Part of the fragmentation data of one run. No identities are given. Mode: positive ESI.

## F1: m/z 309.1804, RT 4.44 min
95.086:512 96.077:474 98.066:794 100.077:435 102.091:960 103.058:435 106.057:564 111.104:576 120.063:589 121.022:679 122.106:435 123.086:474 124.073:474 126.052:525 129.058:461 130.067:371 164.091:423 264.118:474 267.205:666 274.072:435 278.198:461 288.218:448 291.069:576 291.158:474 293.100:346 293.179:397 294.201:435 307.144:999

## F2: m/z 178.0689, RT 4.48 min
91.052:307 92.032:131 93.054:333 94.049:176 97.072:191 101.044:116 102.048:389 103.049:973 104.044:150 105.056:468 106.059:554 107.065:266 108.042:217 108.104:116 109.031:146 115.055:138 117.068:131 120.043:146 121.069:763 125.099:161 128.059:146 129.063:161 130.067:999 133.078:198 136.051:842 137.059:135 138.052:292 141.063:120

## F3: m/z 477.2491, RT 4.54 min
105.066:92 107.048:413 108.063:101 114.051:74 124.047:107 149.027:76 250.108:244 263.173:72 270.033:114 275.147:87 277.122:999 279.137:141 283.191:80 285.127:132 285.191:103 299.131:110 300.093:197 323.043:72 343.024:83 352.048:74 373.227:85 374.176:85 402.184:83 439.164:96 451.136:83 459.129:76 471.042:85 475.105:107

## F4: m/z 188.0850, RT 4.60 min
92.050:57 94.060:177 95.019:48 97.010:999 98.020:44 99.024:542 100.024:125 102.050:43 104.069:50 106.067:794 107.073:832 112.028:126 113.029:88 115.051:325 117.070:60 118.072:58 118.947:71 121.008:65 128.058:77 130.067:50 138.045:432 139.044:489 140.056:543 141.052:120 152.052:181 170.068:475 171.077:65 172.068:88

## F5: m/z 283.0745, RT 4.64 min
91.055:99 93.043:168 94.056:50 95.055:82 96.072:65 103.056:362 107.056:70 109.077:202 110.073:739 111.071:47 113.059:55 115.048:46 120.077:216 122.074:143 123.081:213 133.086:45 140.090:58 144.088:50 164.084:44 166.075:50 257.130:309 258.243:52 265.058:136 267.133:84 268.107:213 280.204:50 281.108:98 283.071:999

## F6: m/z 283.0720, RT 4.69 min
93.051:34 94.059:39 95.064:90 97.067:67 103.057:33 105.069:68 107.062:81 109.056:26 110.070:275 118.054:26 120.088:64 122.071:282 123.079:409 124.089:29 155.091:33 167.039:34 257.239:28 263.067:36 265.056:111 266.124:41 267.088:51 268.103:108 281.108:71 283.070:999

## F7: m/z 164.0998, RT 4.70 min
70.019:43 92.055:200 104.062:114 105.070:999 106.067:333 108.052:400 120.044:57 121.057:124 138.094:195

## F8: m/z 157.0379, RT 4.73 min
91.055:273 93.977:60 94.035:120 97.016:173 101.951:47 102.044:400 102.920:73 103.073:180 106.071:47 110.091:286 113.035:300 128.031:87 129.926:160 130.065:999

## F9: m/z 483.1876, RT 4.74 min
159.991:197 267.086:210 269.191:222 269.959:189 271.042:344 277.124:206 290.109:168 291.232:306 300.113:185 307.085:206 308.116:235 309.085:164 314.121:164 329.094:176 337.062:227 356.169:185 394.145:214 395.165:193 412.153:999 413.141:881 415.156:252 417.165:172 435.163:407 436.157:256 437.151:311 438.151:533 439.135:227 481.272:273

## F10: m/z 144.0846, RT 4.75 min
91.053:67 97.007:91 98.000:167 102.039:83 103.050:77 112.022:310 113.030:999 114.047:129 115.060:246 117.076:83 118.069:57 126.033:300 127.033:93

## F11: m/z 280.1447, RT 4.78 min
91.050:55 94.042:93 95.045:50 96.058:110 99.051:59 101.061:105 103.059:148 106.035:56 107.044:60 108.047:206 109.043:61 110.062:121 117.059:299 119.030:68 120.045:953 120.967:56 121.052:999 122.060:321 123.074:192 148.058:85 149.074:292 150.041:59 152.042:90 162.076:72 164.098:650 262.106:55 272.188:55 278.120:81

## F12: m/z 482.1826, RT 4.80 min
101.962:132 111.034:135 288.112:231 291.182:141 306.114:199 307.076:146 310.172:193 311.062:123 313.095:138 316.053:126 326.066:193 327.094:185 335.068:126 340.034:132 352.041:217 354.988:123 392.148:152 394.176:246 395.149:146 411.139:120 412.148:738 413.150:999 435.156:363 436.184:261 439.166:249 453.195:179 466.175:126 480.233:170

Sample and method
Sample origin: Micromonospora aurantiaca
MS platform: micrOTOF-Q II
Preparation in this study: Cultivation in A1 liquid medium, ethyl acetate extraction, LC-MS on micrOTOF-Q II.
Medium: A1 liquid medium
Material: culture extract
Extract: ethyl acetate
Data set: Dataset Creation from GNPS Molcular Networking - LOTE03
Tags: Marine, Bacteria
Accession: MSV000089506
